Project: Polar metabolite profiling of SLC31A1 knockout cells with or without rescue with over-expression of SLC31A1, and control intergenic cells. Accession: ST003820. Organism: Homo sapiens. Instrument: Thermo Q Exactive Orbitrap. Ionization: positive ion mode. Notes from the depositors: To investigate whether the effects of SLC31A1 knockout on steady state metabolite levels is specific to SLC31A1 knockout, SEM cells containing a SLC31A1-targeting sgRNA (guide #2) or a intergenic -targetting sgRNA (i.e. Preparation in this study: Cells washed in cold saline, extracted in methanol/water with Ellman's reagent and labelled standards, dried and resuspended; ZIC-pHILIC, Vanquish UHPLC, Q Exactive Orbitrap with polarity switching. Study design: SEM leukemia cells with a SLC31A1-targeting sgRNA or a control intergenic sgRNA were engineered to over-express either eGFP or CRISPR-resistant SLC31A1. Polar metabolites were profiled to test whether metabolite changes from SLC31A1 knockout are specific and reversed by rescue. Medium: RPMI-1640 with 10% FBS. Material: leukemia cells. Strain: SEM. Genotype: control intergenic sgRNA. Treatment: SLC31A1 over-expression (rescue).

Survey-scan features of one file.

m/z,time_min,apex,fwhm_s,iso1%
305.146,2.04,1.5e6,8,-
114.037,2.04,1.4e6,6,-
212.105,2.04,1.3e6,8,-
608.387,2.04,1.3e6,14,-
224.078,2.04,1.2e6,11,-
288.217,2.04,1.2e6,14,-
315.158,2.04,1.2e6,21,-
155.081,2.04,1.1e6,13,-
308.070,2.04,1.1e6,6,-
173.117,2.04,1.0e6,19,-
184.133,2.04,9.0e5,14,-
314.159,2.04,8.6e5,13,-
344.208,2.04,8.2e5,11,-
515.233,2.04,7.2e5,13,-
210.149,2.07,3.5e6,10,-
433.216,2.07,3.5e6,10,-
111.080,2.07,3.1e6,13,-
100.076,2.07,2.8e6,10,-
286.151,2.07,2.7e6,14,-
250.063,2.07,2.5e6,10,-
380.164,2.07,2.2e6,8,-
237.170,2.07,2.2e6,8,-
112.076,2.07,2.1e6,10,-
451.263,2.07,2.1e6,8,-
283.115,2.07,2.1e6,10,-
130.086,2.07,2.0e6,14,-
551.308,2.07,1.9e6,35,-
129.066,2.07,1.9e6,16,-
313.126,2.07,1.8e6,8,-
473.084,2.07,1.6e6,6,-
391.193,2.07,1.6e6,19,-
357.088,2.07,1.5e6,6,-
496.273,2.07,1.5e6,6,-
381.209,2.07,1.4e6,6,-
517.249,2.07,1.4e6,10,-
228.135,2.07,1.3e6,13,-
374.181,2.07,1.3e6,95,-
358.184,2.07,1.2e6,14,-
141.102,2.07,1.1e6,8,-
345.152,2.07,1.1e6,6,-
